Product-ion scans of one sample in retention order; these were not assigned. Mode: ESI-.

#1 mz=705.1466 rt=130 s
strong (>30%): 192.046
medium (5-30%): 74.008 146.971 227.196 241.209 242.222 253.209 253.224 255.230 287.127 287.141 289.095 375.230 391.225 443.073 564.062 564.088 564.108 667.066 668.061 687.422 687.459 705.138

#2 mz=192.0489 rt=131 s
strong (>30%): 71.995 74.009
medium (5-30%): 117.032
weak (<5%): 91.053 177.020

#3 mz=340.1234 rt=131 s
strong (>30%): 74.009 192.050
medium (5-30%): 59.015 61.991 74.022 94.975 148.061 158.056 171.053 171.093 255.111

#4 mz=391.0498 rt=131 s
strong (>30%): 74.007 192.046
medium (5-30%): 148.065 171.062 289.099
weak (<5%): 59.020 71.989 193.047 250.008

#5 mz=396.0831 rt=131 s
strong (>30%): 61.990 192.054
medium (5-30%): 59.012 74.006 74.014 171.053 391.275

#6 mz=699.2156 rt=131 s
strong (>30%): 192.052 287.139 289.102 365.122 548.111 689.162 689.498
medium (5-30%): 78.961 158.017 158.031 250.055 253.220 254.214 279.239 280.233 281.241 315.081 333.077 365.136 417.229 435.252 617.452 688.543 689.546 689.564 690.166

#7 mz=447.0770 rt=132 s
strong (>30%): 169.098 174.060 287.141 311.083
medium (5-30%): 72.994 80.913 114.037 117.030 137.076 149.060 156.024 157.080 158.029 174.045 192.042 193.021 196.039 206.076 211.119 215.076 250.046 255.115 267.089 279.227 281.052 288.137 288.152 291.093 333.000 353.037 355.067 355.083 387.089 388.057 429.307 437.289

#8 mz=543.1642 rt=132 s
strong (>30%): 149.063 169.094 174.054 255.111 287.132 311.071 365.125
medium (5-30%): 61.988 132.017 192.050 206.072 206.086 250.057 281.064 288.142 311.081 362.097 375.029 461.259

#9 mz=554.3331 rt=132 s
strong (>30%): 192.042 255.234 287.134 288.142 327.238 329.244 480.314 481.315
medium (5-30%): 169.088 169.098 255.218 301.176 327.220 329.081 329.259 357.274 366.095

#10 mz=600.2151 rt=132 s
strong (>30%): 192.048
medium (5-30%): 234.057 255.236 287.134 289.099 323.219 329.239 365.114 378.077 526.272 554.326

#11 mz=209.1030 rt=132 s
strong (>30%): 59.016 71.018

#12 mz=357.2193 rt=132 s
strong (>30%): 59.016 74.006 171.058
medium (5-30%): 61.989 79.958 91.053 111.017 134.048 171.047 174.050 279.234 323.224

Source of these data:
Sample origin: Homo sapiens
Acquired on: ABI Sciex 6600 TripleTOF
Study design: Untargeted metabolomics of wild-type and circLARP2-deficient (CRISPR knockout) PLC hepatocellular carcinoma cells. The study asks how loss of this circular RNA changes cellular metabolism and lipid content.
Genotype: circLARP2 knockout
Material: Cultured cells
Strain: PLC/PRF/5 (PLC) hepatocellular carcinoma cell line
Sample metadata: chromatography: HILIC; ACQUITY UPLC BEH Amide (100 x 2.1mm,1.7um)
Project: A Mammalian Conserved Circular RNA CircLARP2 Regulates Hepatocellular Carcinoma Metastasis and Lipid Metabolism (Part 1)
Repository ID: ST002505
